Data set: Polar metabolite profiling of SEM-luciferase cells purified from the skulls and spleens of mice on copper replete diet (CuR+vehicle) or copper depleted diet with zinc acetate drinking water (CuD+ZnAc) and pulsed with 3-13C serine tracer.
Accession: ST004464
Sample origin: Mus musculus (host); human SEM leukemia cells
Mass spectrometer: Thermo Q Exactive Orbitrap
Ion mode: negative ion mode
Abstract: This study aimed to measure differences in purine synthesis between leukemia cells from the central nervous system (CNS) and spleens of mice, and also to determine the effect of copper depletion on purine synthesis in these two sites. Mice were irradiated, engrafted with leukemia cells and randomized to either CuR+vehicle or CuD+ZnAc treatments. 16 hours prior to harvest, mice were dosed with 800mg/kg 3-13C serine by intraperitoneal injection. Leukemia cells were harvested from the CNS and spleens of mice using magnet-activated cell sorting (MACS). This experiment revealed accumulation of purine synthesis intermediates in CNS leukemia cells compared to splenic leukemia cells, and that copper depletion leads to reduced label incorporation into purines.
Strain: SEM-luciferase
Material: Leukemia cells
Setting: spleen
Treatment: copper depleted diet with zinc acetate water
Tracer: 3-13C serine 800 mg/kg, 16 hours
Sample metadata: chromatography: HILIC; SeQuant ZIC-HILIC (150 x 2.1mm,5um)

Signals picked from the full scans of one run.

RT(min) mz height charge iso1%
9.15 197.980 1.4e6 - -
9.15 378.976 5.7e5 - -
9.15 511.076 5.0e5 - -
9.15 201.041 3.6e5 - -
9.15 219.969 3.5e5 - -
9.15 230.959 2.6e5 - -
9.15 195.030 2.2e5 - -
9.15 303.976 2.0e5 - -
9.17 112.988 3.4e6 - -
9.17 176.497 2.2e6 - -
9.17 267.073 1.5e6 - -
9.17 567.008 5.9e5 - -
9.17 189.041 5.7e5 - -
9.17 423.079 5.6e5 - -
9.17 130.015 3.6e5 - -
9.17 569.005 3.3e5 - -
9.17 294.180 2.7e5 - -
9.19 174.041 2.7e6 - -
9.19 175.034 2.1e6 - -
9.19 191.010 8.3e5 - -
9.19 319.032 5.9e5 - -
9.19 418.045 5.1e5 - -
9.19 154.981 2.2e5 - -
9.19 135.051 1.9e5 - -
9.20 429.059 1.1e6 - -
9.20 219.051 7.3e5 - -
9.22 231.956 3.2e5 - -
9.22 257.031 2.5e5 - -
9.24 173.497 1.2e6 - -
9.24 186.953 8.8e5 - -
9.24 147.037 6.9e5 - -
9.24 487.099 4.6e5 - -
9.24 175.044 3.7e5 - -
9.24 130.051 3.3e5 - -
9.24 214.985 3.1e5 - -
9.24 167.989 3.1e5 - -
9.24 333.020 3.0e5 - -
9.24 353.054 2.2e5 - -
9.26 386.067 1.6e6 - -
9.26 213.002 1.3e6 - -
